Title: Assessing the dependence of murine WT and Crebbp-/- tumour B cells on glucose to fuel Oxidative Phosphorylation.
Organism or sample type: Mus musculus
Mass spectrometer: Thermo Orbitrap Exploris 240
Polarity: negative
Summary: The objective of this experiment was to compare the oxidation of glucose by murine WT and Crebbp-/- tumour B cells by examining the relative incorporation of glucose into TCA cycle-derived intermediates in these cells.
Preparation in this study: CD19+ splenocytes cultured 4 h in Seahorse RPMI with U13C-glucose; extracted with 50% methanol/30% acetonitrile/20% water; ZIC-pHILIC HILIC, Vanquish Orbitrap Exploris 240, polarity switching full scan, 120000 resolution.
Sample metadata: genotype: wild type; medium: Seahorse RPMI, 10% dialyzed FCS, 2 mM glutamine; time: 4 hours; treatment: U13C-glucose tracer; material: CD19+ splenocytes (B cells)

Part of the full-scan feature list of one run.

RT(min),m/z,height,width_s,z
2.67,372.126,2.2e5,8,-
2.67,165.058,1.3e5,16,-
2.67,455.321,1.0e5,11,-
2.67,420.170,4.8e4,9,-
2.67,606.261,4.7e4,6,-
2.67,627.240,4.0e4,5,-
2.67,108.020,3.5e4,18,-
2.69,503.207,6.9e4,16,-
2.69,97.030,4.3e4,71,-
2.70,357.047,1.7e5,10,-
2.70,254.698,6.2e4,6,-
2.70,501.665,5.5e4,10,-
2.70,340.107,3.5e4,6,-
2.70,168.999,3.4e4,4,-
2.70,278.107,3.1e4,7,-
2.72,454.317,3.0e5,13,-
2.72,213.012,6.7e4,8,-
2.72,185.112,3.9e4,29,-
2.73,127.051,3.8e4,34,-
2.77,118.051,3.8e4,26,-
2.78,165.021,9.5e4,10,-
2.80,301.023,3.7e4,223,-
2.81,133.051,4.4e4,26,-
2.81,167.071,3.1e4,7,-
2.83,443.150,3.1e4,64,-
2.84,166.061,4.4e4,17,-
2.84,164.035,3.6e4,26,-
2.86,90.019,7.6e4,10,-
2.86,531.347,5.2e4,19,-
2.88,426.286,6.0e5,21,1
2.88,106.041,3.8e5,4,-
2.88,83.025,1.2e5,6,-
2.88,312.011,8.2e4,58,-
2.88,107.036,7.1e4,8,-
2.89,165.021,9.2e4,6,-
2.91,356.101,3.6e4,68,-
2.92,389.139,3.8e4,9,-
2.92,239.202,3.3e4,166,-
2.92,155.002,3.1e4,9,-
2.94,134.061,8.4e4,10,-
